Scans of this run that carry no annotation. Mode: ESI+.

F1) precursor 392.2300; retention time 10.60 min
**Large, above 20% of base peak** 99.119,113.052,149.031,157.072,279.167,280.168,357.170,373.406,374.339,375.178

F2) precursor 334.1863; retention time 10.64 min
**Large, above 20% of base peak** 97.124,299.270,316.161,317.184
**Small, below 20%** 99.129,113.149,115.115,149.103,169.085,215.212

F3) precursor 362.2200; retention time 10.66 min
**Large, above 20% of base peak** 344.395,345.237
**Small, below 20%** 97.056,99.105,101.088,113.093,115.095,123.119,157.029,327.246

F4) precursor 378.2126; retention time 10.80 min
**Large, above 20% of base peak** 97.077,99.076,113.147,115.018,123.132,157.130,248.125,343.310,360.330,361.305

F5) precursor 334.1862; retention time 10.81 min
**Large, above 20% of base peak** 97.103,169.088,299.245,316.281,317.125
**Small, below 20%** 101.136,109.103,113.099,115.110,149.167

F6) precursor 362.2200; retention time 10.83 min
**Large, above 20% of base peak** 99.040,344.136,345.186
**Small, below 20%** 97.093,101.095,113.045,115.149,141.146,157.072,302.026

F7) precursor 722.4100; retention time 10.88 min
**Large, above 20% of base peak** 532.352
**Small, below 20%** 533.344,704.585,705.642

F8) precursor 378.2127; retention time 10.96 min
**Large, above 20% of base peak** 99.062,101.126,113.051,115.126,123.155,141.096,157.053,248.211,360.299,361.223

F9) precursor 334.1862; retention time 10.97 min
**Large, above 20% of base peak** 97.083,169.146,316.236,317.158
**Small, below 20%** 101.133,109.071,113.047,149.136,171.102,215.171

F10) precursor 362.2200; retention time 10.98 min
**Large, above 20% of base peak** 99.066,344.265,345.182
**Small, below 20%** 101.054,111.040,113.117,123.112,157.126,302.219,327.296

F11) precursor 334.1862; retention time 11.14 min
**Large, above 20% of base peak** 97.136,169.163,171.180,215.218,299.200,316.205,317.234
**Small, below 20%** 101.053,113.074,115.057

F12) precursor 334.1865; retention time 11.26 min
**Large, above 20% of base peak** 97.077,101.072,113.092,157.165,171.157,299.161,316.238,317.168
**Small, below 20%** 169.117,274.045

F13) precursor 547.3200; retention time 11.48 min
**Large, above 20% of base peak** 417.306,487.424,489.291,528.588,529.446,530.368
**Small, below 20%** 459.386,501.391,503.357,512.323

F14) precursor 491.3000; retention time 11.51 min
**Large, above 20% of base peak** 403.255,431.156,473.389,474.304
**Small, below 20%** 361.276,377.232,433.362,447.333,456.272,472.421

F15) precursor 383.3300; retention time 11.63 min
**Large, above 20% of base peak** 253.126,323.210,365.294
**Small, below 20%** 123.055,137.126,163.127,295.181,309.171,337.302,347.324

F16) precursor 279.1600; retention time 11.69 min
**Large, above 20% of base peak** 149.017,167.032,243.191,261.198
**Small, below 20%** 151.196,191.118,219.078,221.181,233.214,237.153

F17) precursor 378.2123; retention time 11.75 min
**Large, above 20% of base peak** 99.080,115.130,123.157,141.104,157.051,248.296,318.161,343.236,360.331,361.229

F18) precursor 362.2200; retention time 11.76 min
**Large, above 20% of base peak** 344.351,345.147
**Small, below 20%** 99.054,101.140,111.083,112.989,123.123,157.091,243.127,327.181

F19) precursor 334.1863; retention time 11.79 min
**Large, above 20% of base peak** 97.040,99.120,101.089,171.164,215.130,299.168,316.152,317.233
**Small, below 20%** 157.113,169.202

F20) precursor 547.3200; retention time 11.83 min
**Large, above 20% of base peak** 487.237,489.352,528.688,529.476,530.370
**Small, below 20%** 417.302,459.435,503.389,511.409,512.419

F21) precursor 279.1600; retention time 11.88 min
**Large, above 20% of base peak** 149.032,167.029,243.172,261.149
**Small, below 20%** 191.152,205.223,219.113,221.128,233.149,237.148

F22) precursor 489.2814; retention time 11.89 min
**Large, above 20% of base peak** 204.981,222.992,317.107,335.117
**Small, below 20%** 123.042,133.086,265.003,291.127,330.245,353.129

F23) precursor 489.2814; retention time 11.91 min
**Large, above 20% of base peak** 317.078,377.089,471.415,472.309,480.834
**Small, below 20%** 335.148,429.225,431.310,453.387,454.365

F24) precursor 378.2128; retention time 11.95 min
**Large, above 20% of base peak** 99.086,113.102,115.088,123.146,157.146,248.163,343.295,359.281,360.333,361.226

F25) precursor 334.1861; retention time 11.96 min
**Large, above 20% of base peak** 101.052,109.138,113.084,169.171,171.142,215.153,316.218,317.223
**Small, below 20%** 167.132,299.219

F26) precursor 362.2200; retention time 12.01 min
**Large, above 20% of base peak** 99.139,157.152,344.312,345.200
**Small, below 20%** 97.082,113.140,115.120,123.116,327.273,343.426

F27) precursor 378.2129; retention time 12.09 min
**Large, above 20% of base peak** 97.090,99.086,115.050,141.171,157.052,248.088,318.298,343.244,360.321,361.290

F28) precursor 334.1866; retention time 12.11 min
**Large, above 20% of base peak** 97.061,101.133,115.140,169.162,171.144,215.091,274.226,299.274,316.248,317.151

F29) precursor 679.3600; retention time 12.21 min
**Large, above 20% of base peak** 419.356,549.406,619.483,621.441,661.398,662.509
**Small, below 20%** 244.917,493.247,565.358,635.555

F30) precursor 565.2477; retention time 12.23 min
**Large, above 20% of base peak** 104.107,184.074
**Small, below 20%** 377.092,509.186,565.248

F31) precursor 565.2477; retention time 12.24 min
**Large, above 20% of base peak** 509.200
**Small, below 20%** 215.123,271.195,279.075,335.188,453.110,547.396

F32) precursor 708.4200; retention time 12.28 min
**Large, above 20% of base peak** 520.420,536.383,578.361,621.407,648.512,672.307,673.528,690.720,691.499,699.758

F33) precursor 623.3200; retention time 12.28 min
**Large, above 20% of base peak** 433.155,434.158,623.317
**Small, below 20%** 147.117,148.120,244.998,321.029,377.092,378.095,435.160

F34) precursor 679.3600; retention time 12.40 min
**Large, above 20% of base peak** 549.335,591.342,619.512,660.840,661.581,662.479
**Small, below 20%** 435.354,605.516,623.443,644.511

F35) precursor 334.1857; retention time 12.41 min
**Large, above 20% of base peak** 215.181,316.206,317.228
**Small, below 20%** 99.065,101.138,115.035,149.183,157.172,169.132,171.094

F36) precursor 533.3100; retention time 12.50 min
**Large, above 20% of base peak** 473.372,497.549,515.475,516.473,524.865
**Small, below 20%** 403.247,445.352,475.382,498.353,527.585

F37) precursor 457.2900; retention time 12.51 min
**Large, above 20% of base peak** 345.162,401.224,457.286

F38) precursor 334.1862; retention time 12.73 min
**Large, above 20% of base peak** 96.997,101.053,157.082,169.117,171.082,215.171,316.167,317.193
**Small, below 20%** 99.125,113.096

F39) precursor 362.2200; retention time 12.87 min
**Large, above 20% of base peak** 99.064,344.225,345.191
**Small, below 20%** 97.066,101.066,113.124,115.030,157.091,302.211,327.184

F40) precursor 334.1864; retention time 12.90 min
**Large, above 20% of base peak** 97.008,100.956,157.166,169.004,316.236,317.190
**Small, below 20%** 99.098,171.060,215.164,299.249

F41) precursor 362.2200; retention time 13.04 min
**Large, above 20% of base peak** 344.310,345.189
**Small, below 20%** 97.074,99.133,101.071,111.132,113.101,123.151,157.009,327.187

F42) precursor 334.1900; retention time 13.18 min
**Large, above 20% of base peak** 99.059,101.138,149.089,157.020,169.137,171.057,215.231,274.258,316.209,317.158

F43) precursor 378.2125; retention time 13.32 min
**Large, above 20% of base peak** 97.048,99.067,113.015,115.103,141.140,157.135,248.276,343.205,360.312,361.178

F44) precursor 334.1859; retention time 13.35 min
**Large, above 20% of base peak** 101.030,113.136,115.089,169.171,171.172,215.070,299.258,316.219,317.203
**Small, below 20%** 99.111

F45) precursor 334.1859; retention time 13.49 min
**Large, above 20% of base peak** 115.062,316.113,317.139
**Small, below 20%** 97.123,101.097,123.153,157.111,171.130,215.209,299.093

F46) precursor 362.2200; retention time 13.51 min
**Large, above 20% of base peak** 344.230,345.187
**Small, below 20%** 99.066,101.135,113.111,133.177,157.168,287.291,302.223,327.218

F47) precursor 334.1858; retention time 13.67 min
**Large, above 20% of base peak** 97.043,109.055,113.089,115.133,149.054,169.060,171.155,215.135,316.132,317.128

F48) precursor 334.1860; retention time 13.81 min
**Large, above 20% of base peak** 97.046,101.031,115.126,169.124,171.144,215.158,274.150,299.076,316.182,317.198

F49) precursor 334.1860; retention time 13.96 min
**Large, above 20% of base peak** 97.089,149.034,215.184,299.310,316.270,317.196
**Small, below 20%** 111.115,167.172,171.142,274.231

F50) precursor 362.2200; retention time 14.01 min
**Large, above 20% of base peak** 99.123,344.296,345.249
**Small, below 20%** 97.121,101.115,111.117,113.128,157.004,302.193,327.219

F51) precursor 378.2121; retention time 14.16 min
**Large, above 20% of base peak** 97.126,99.047,113.000,115.103,157.108,248.177,318.320,359.401,360.301,361.208

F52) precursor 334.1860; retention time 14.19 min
**Large, above 20% of base peak** 97.116,99.080,101.118,169.076,171.145,215.141,316.194,317.118
**Small, below 20%** 113.080,157.105

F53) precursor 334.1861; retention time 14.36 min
**Large, above 20% of base peak** 97.059,101.061,113.114,115.034,157.181,171.170,215.195,316.232,317.131
**Small, below 20%** 169.096

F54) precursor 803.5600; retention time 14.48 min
**Large, above 20% of base peak** 184.074,219.175,220.178
**Small, below 20%** 169.931,203.146,221.181,311.069,348.698,596.552,800.455

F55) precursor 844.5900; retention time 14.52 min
**Large, above 20% of base peak** 502.500,520.468,714.442,720.706,784.441,785.773,800.296,809.567,826.615,827.622

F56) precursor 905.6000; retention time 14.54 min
**Large, above 20% of base peak** 283.019,623.504,645.486

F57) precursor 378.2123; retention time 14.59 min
**Large, above 20% of base peak** 97.089,99.139,112.998,115.119,123.142,157.104,248.174,318.004,360.274,361.162

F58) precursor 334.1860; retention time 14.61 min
**Large, above 20% of base peak** 97.095,101.071,115.118,157.160,169.199,171.152,316.332,317.222
**Small, below 20%** 215.182,299.216

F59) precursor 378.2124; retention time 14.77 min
**Large, above 20% of base peak** 97.129,99.037,113.011,115.044,157.092,248.169,318.159,343.315,360.304,361.236

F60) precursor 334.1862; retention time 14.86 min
**Large, above 20% of base peak** 97.129,101.125,113.064,157.153,169.201,215.108,316.308,317.197
**Small, below 20%** 274.313,299.256

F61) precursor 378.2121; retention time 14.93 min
**Large, above 20% of base peak** 97.118,99.053,113.043,115.137,141.122,157.018,318.259,359.380,360.382,361.206

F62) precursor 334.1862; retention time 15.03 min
**Large, above 20% of base peak** 97.130,101.027,169.116,171.146,316.169,317.111
**Small, below 20%** 113.078,157.085,215.188,274.163

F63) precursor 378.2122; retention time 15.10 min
**Large, above 20% of base peak** 99.116,111.109,113.062,115.005,123.137,141.083,156.971,248.209,360.301,361.185

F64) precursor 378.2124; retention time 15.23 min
**Large, above 20% of base peak** 96.997,99.096,113.144,115.149,157.021,248.273,318.171,359.402,360.291,361.207

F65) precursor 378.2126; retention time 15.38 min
**Large, above 20% of base peak** 97.047,99.012,113.052,115.120,123.059,157.063,248.142,318.021,360.361,361.221

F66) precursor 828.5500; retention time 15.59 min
**Large, above 20% of base peak** 184.028
**Small, below 20%** 810.588,811.676

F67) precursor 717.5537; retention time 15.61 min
**Large, above 20% of base peak** 184.062,699.622
**Small, below 20%** 593.589,700.640

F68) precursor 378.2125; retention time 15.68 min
**Large, above 20% of base peak** 115.135,157.094,359.407,360.319,361.202
**Small, below 20%** 97.120,111.139,123.149,139.096,318.178

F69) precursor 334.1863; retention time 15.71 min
**Large, above 20% of base peak** 101.054,169.103,171.197,215.174,316.216,317.222
**Small, below 20%** 99.075,113.147,115.115,149.126

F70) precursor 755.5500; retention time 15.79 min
**Large, above 20% of base peak** 184.074,570.548
**Small, below 20%** 185.077

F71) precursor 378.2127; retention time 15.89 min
**Large, above 20% of base peak** 99.055,113.089,115.135,123.113,141.123,157.113,248.227,318.345,360.273,361.206

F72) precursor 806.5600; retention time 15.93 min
**Large, above 20% of base peak** 184.042
**Small, below 20%** 185.032

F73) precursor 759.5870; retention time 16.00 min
**Large, above 20% of base peak** 281.046,430.243,503.190,504.245,619.022,629.417,699.586,700.499,741.531,742.611

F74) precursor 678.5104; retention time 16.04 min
**Large, above 20% of base peak** 184.047,661.559
**Small, below 20%** 185.098,186.061,605.462,607.559,623.501,662.601

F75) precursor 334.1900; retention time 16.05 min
**Large, above 20% of base peak** 101.067,115.139,156.998,171.091,215.269,299.280,316.232,317.143
**Small, below 20%** 113.074,169.153

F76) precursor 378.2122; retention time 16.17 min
**Large, above 20% of base peak** 97.136,98.999,111.066,115.031,123.130,157.028,248.199,343.265,360.271,361.188

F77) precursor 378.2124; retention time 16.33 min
**Large, above 20% of base peak** 99.054,157.118,360.243,361.269,369.220,369.922
**Small, below 20%** 101.060,115.103,123.042,343.274

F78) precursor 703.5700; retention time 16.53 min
**Large, above 20% of base peak** 184.057,185.064
**Small, below 20%** 186.054,645.511,684.691,685.606

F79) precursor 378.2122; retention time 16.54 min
**Large, above 20% of base peak** 97.104,99.103,111.109,141.130,156.990,248.246,318.195,343.179,360.293,361.172

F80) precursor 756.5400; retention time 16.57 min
**Large, above 20% of base peak** 184.011,185.025
**Small, below 20%** 186.049

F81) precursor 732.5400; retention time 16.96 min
**Large, above 20% of base peak** 184.066,185.057
**Small, below 20%** 186.079,591.646,715.576

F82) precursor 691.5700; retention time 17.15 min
**Large, above 20% of base peak** 184.090,185.080
**Small, below 20%** 186.042,672.737,673.654

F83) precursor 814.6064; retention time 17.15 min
**Large, above 20% of base peak** 146.982,631.470
**Small, below 20%** 184.074,609.489,755.462

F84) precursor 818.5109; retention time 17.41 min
**Large, above 20% of base peak** 162.956,184.074
**Small, below 20%** 759.434,818.503

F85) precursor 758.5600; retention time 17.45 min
**Large, above 20% of base peak** 184.050,185.038
**Small, below 20%** 186.032

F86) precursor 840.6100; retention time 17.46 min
**Large, above 20% of base peak** 184.073
**Small, below 20%** 146.982,635.502,657.486

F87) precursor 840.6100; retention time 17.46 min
**Large, above 20% of base peak** 655.667,781.622,802.638
**Small, below 20%** 184.095,653.689,654.676,657.561,780.681,782.697,803.767

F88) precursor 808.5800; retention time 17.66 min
**Large, above 20% of base peak** 184.084,748.616
**Small, below 20%** 185.056,747.619,749.611

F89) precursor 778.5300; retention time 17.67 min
**Large, above 20% of base peak** 146.982,573.488,595.471,719.463,778.536
**Small, below 20%** 184.074

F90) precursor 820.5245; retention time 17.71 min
**Large, above 20% of base peak** 162.956,184.074,761.451
**Small, below 20%** 185.077,319.195,599.504,820.520

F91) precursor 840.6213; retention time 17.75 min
**Large, above 20% of base peak** 655.735,781.702,782.686
**Small, below 20%** 184.141,502.389,657.531,780.646,805.750,822.562,823.480

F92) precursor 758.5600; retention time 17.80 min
**Large, above 20% of base peak** 184.070,185.055
**Small, below 20%** 186.083

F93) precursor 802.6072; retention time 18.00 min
**Large, above 20% of base peak** 184.074,619.469
**Small, below 20%** 146.982,185.077,444.219,682.449

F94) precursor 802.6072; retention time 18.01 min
**Large, above 20% of base peak** 184.070,742.580,743.599,744.675
**Small, below 20%** 619.574,759.643,767.624,783.923,784.797,785.690

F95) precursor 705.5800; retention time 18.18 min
**Large, above 20% of base peak** 184.073,185.077
**Small, below 20%** 186.078

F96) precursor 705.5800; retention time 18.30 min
**Large, above 20% of base peak** 184.074,185.077
**Small, below 20%** 186.078

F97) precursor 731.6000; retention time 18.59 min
**Large, above 20% of base peak** 184.074,185.077
**Small, below 20%** 186.078

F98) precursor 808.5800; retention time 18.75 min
**Large, above 20% of base peak** 184.056,748.557
**Small, below 20%** 624.521,747.580,749.534

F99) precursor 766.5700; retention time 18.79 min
**Large, above 20% of base peak** 184.057,624.596,625.569
**Small, below 20%** 623.610

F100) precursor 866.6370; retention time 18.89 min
**Large, above 20% of base peak** 808.718
**Small, below 20%** 681.699,778.329,781.690,806.966,831.495

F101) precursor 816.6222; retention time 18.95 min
**Large, above 20% of base peak** 758.610
**Small, below 20%** 183.987,631.560,675.570

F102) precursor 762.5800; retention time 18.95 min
**Large, above 20% of base peak** 184.074,185.077,186.078
**Small, below 20%** 125.000,187.081

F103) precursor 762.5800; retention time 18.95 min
**Large, above 20% of base peak** 184.069,185.079,186.050
**Small, below 20%** 187.052

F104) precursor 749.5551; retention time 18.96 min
**Large, above 20% of base peak** 184.144,388.253,389.315,608.642
**Small, below 20%** 184.944,327.295,362.851,369.052,690.473,731.587

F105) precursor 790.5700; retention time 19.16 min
**Large, above 20% of base peak** 184.093
**Small, below 20%** 550.515,605.633,649.632,662.785

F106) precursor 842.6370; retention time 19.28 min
**Large, above 20% of base peak** 146.982,184.074,637.520,659.502
**Small, below 20%** 783.494

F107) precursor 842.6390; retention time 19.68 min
**Large, above 20% of base peak** 783.627,784.690
**Small, below 20%** 184.133,657.621,782.569

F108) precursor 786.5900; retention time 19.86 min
**Large, above 20% of base peak** 184.097
**Small, below 20%** 185.048,743.624

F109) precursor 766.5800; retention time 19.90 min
**Large, above 20% of base peak** 184.074,625.520
**Small, below 20%** 341.306,706.488,707.493

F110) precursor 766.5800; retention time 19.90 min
**Large, above 20% of base peak** 625.589,706.559
**Small, below 20%** 184.082,707.541

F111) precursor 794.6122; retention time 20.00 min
**Large, above 20% of base peak** 184.080,735.606
**Small, below 20%** 611.604

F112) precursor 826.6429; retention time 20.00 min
**Large, above 20% of base peak** 184.176,767.605,768.657
**Small, below 20%** 462.463,464.466,546.411,766.555,783.742,791.526,808.784

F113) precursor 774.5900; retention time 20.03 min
**Large, above 20% of base peak** 184.073,185.086,390.311
**Small, below 20%** 186.090,385.304,756.673

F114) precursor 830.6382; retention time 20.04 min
**Large, above 20% of base peak** 184.074
**Small, below 20%** 146.982,185.077,647.428,647.500,647.571

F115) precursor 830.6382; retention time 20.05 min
**Large, above 20% of base peak** 771.572
**Small, below 20%** 184.056,647.661,689.305,770.598,772.737,790.706,794.789,812.467

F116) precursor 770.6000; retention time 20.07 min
**Large, above 20% of base peak** 184.059
**Small, below 20%** 185.051

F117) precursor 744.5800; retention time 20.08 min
**Large, above 20% of base peak** 184.048
**Small, below 20%** 185.063,186.067,503.468

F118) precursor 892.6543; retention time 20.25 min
**Large, above 20% of base peak** 761.754,834.716
**Small, below 20%** 760.671,833.804,874.772

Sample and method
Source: Homo sapiens
Instrument: LTQ Velos ETD
Preparation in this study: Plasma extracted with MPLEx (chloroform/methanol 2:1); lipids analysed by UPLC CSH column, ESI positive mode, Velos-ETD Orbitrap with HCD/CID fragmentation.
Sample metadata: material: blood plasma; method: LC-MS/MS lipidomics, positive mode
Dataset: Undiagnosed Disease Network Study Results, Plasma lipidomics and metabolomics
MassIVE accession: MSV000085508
